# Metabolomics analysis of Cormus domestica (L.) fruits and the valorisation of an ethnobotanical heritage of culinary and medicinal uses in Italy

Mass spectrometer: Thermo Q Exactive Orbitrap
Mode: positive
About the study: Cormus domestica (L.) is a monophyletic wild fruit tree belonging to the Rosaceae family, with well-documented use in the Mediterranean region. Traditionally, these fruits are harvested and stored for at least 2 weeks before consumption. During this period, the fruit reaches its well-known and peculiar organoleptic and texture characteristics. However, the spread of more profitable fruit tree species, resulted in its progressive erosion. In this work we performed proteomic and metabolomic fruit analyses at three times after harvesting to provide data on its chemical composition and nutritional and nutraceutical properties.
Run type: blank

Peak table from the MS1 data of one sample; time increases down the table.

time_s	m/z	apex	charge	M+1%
794	394.890	4.4e5	-	-
794	141.921	4.3e5	-	-
794	314.874	3.8e5	-	-
794	175.945	3.5e5	-	-
794	169.086	3.1e5	-	-
794	173.947	1.0e6	-	-
794	292.907	1.0e6	-	-
794	233.147	9.0e5	-	-
794	252.960	3.5e5	-	-
795	225.999	4.6e5	-	-
795	123.013	4.6e5	-	-
795	315.875	4.3e5	-	-
795	232.971	3.9e5	-	-
795	169.015	3.4e5	-	-
795	214.989	1.7e6	-	-
795	130.923	1.5e6	-	-
795	132.920	1.4e6	-	-
795	122.929	1.3e6	-	-
795	230.962	1.2e6	-	-
795	166.002	9.8e5	-	-
795	239.962	9.3e5	-	-
795	235.010	8.8e5	-	-
795	181.974	6.3e5	-	-
795	238.956	6.1e5	-	-
795	247.015	5.7e5	-	-
795	317.872	5.2e5	-	-
795	248.937	5.1e5	-	-
795	131.929	4.8e5	-	-
795	133.976	4.6e5	-	-
795	134.919	4.4e5	-	-
795	298.851	4.1e5	-	-
795	156.952	1.6e6	-	-
795	161.950	1.5e6	-	-
795	163.948	7.6e5	-	-
795	138.983	7.5e5	-	-
795	369.924	5.9e5	-	-
795	156.974	5.9e5	-	-
795	300.848	4.4e5	-	-
795	306.872	4.4e5	-	-
795	152.960	4.0e5	-	-
795	188.978	3.7e5	-	-
795	319.870	3.4e5	-	-
795	172.988	3.6e5	-	-
795	201.972	3.5e5	-	-
796	154.976	1.3e6	-	-
796	199.974	8.7e5	-	-
796	325.903	1.1e6	-	-
796	327.900	1.1e6	-	-
796	301.937	7.7e5	-	-
796	122.961	6.8e5	-	-
796	151.112	3.4e5	-	-
796	185.995	3.3e5	-	-
796	266.925	1.4e6	-	-
796	303.921	1.0e6	-	-
796	297.872	7.3e5	-	-
796	180.028	6.6e5	-	-
796	118.974	6.2e5	-	-
796	204.141	6.1e5	-	-
796	111.982	5.1e5	-	-
796	305.918	4.8e5	-	-
796	324.904	4.3e5	-	-
796	314.920	3.9e5	-	-
796	108.081	3.6e5	-	-
796	187.132	3.1e5	-	-
797	164.981	2.1e6	-	-
797	182.977	2.0e6	-	-
797	310.924	1.8e6	-	-
797	157.978	1.6e6	-	-
797	105.954	1.6e6	-	-
797	244.878	1.3e6	-	-
797	293.877	1.2e6	-	-
797	295.874	1.2e6	-	-
797	237.884	7.0e5	-	-
797	249.878	6.8e5	-	-
797	278.898	5.6e5	-	-
797	132.953	4.6e5	-	-
797	279.955	3.8e5	-	-
797	239.882	3.6e5	-	-
797	297.928	2.8e5	-	-
797	196.012	2.7e5	-	-
797	150.951	1.5e6	-	-
797	312.922	1.4e6	-	-
797	304.920	1.3e6	-	-
797	247.880	7.9e5	-	-
797	268.923	6.8e5	-	-
797	158.998	5.9e5	-	-
797	280.896	5.5e5	-	-
797	246.876	4.8e5	-	-
797	189.980	4.3e5	-	-
797	292.877	4.1e5	-	-
797	319.078	2.9e5	-	-
797	322.915	2.8e5	-	-
797	295.927	2.0e6	-	-
797	157.963	1.9e6	-	-
797	281.946	1.4e6	-	-
797	242.880	1.1e6	-	-
797	126.986	7.8e5	-	-
797	293.934	7.7e5	-	-
797	118.983	7.1e5	-	-
797	281.911	7.0e5	-	-
797	190.004	6.5e5	-	-
797	148.002	4.8e5	-	-
797	255.251	4.7e5	-	-
797	263.901	4.0e5	-	-
797	294.875	3.7e5	-	-
797	115.039	3.7e5	-	-
797	163.983	3.5e5	-	-
797	265.939	3.1e5	-	-
797	307.917	3.1e5	-	-
798	252.909	7.6e5	-	-
798	197.003	4.8e5	-	-
798	126.986	4.7e5	-	-
798	304.928	3.9e5	-	-
798	317.901	3.0e5	-	-
798	171.943	5.7e5	-	-
798	298.907	4.8e5	-	-
798	309.907	4.0e5	-	-
798	270.896	3.4e5	-	-
798	153.009	3.2e5	-	-
798	171.993	3.0e5	-	-
798	294.920	1.6e6	-	-
798	159.962	9.5e5	-	-
798	161.914	9.4e5	-	-
798	156.042	6.5e5	-	-
798	117.971	6.1e5	-	-
798	288.906	6.0e5	-	-
798	316.901	5.7e5	-	-
798	296.909	4.9e5	-	-
798	107.028	4.0e5	-	-
798	313.273	3.3e5	-	-
798	280.949	3.3e5	-	-
798	102.947	3.2e5	-	-
799	164.977	1.8e6	-	-
799	240.885	8.6e5	-	-
799	210.018	4.8e5	-	-
799	198.007	4.0e5	-	-
799	118.974	4.7e5	-	-
799	118.975	4.1e5	-	-
799	277.952	3.0e5	-	-
799	134.980	2.9e5	-	-
799	318.899	2.6e5	-	-
800	131.950	1.7e6	-	-
800	113.980	2.7e5	-	-
800	215.093	2.6e5	-	-
800	280.911	1.3e6	-	-
800	284.906	5.5e5	-	-
800	201.009	3.8e5	-	-
800	177.992	1.4e6	-	-
800	289.956	4.9e5	-	-
800	164.992	4.4e5	-	-
801	256.944	9.9e5	-	-
801	293.926	6.1e5	-	-
801	317.951	4.4e5	-	-
801	199.937	3.9e5	-	-
801	223.997	3.6e5	-	-
801	194.007	2.3e6	1	14
801	282.908	7.1e5	-	-
801	266.982	3.7e5	-	-
801	115.038	3.3e5	-	-
801	274.918	3.2e5	-	-
801	224.918	2.7e5	-	-
801	207.966	2.7e5	-	-
801	136.000	2.5e5	-	-
801	271.920	2.6e5	-	-
802	270.922	5.0e5	-	-
802	285.242	3.7e5	-	-
802	281.266	3.6e5	-	-
802	188.164	3.2e5	-	-
802	327.252	3.1e5	-	-
802	319.078	3.0e5	-	-
802	159.157	2.7e5	-	-
802	142.002	2.7e5	-	-
802	285.000	6.8e5	-	-
802	163.983	4.5e5	-	-
802	139.007	4.0e5	-	-
802	283.999	3.1e5	-	-
802	183.032	2.6e5	-	-
803	201.023	9.1e5	-	-
803	303.935	4.9e5	-	-
803	181.002	3.2e5	-	-
803	165.975	3.0e5	-	-
803	104.107	2.9e5	-	-
803	140.006	4.0e5	-	-
803	271.909	1.8e6	-	-
803	176.029	3.8e5	-	-
803	282.997	3.2e5	-	-
803	173.039	2.6e5	-	-
804	165.981	6.2e5	-	-
804	108.976	4.0e5	-	-
804	142.999	2.6e5	-	-
804	280.961	1.1e6	-	-
804	163.984	4.5e5	-	-
804	241.954	3.1e5	-	-
805	169.990	2.9e5	-	-
805	242.880	2.6e5	-	-
805	279.964	2.6e5	-	-
806	173.022	5.3e5	-	-
806	251.973	4.4e5	-	-
806	279.911	3.6e5	-	-
806	208.990	3.5e5	-	-
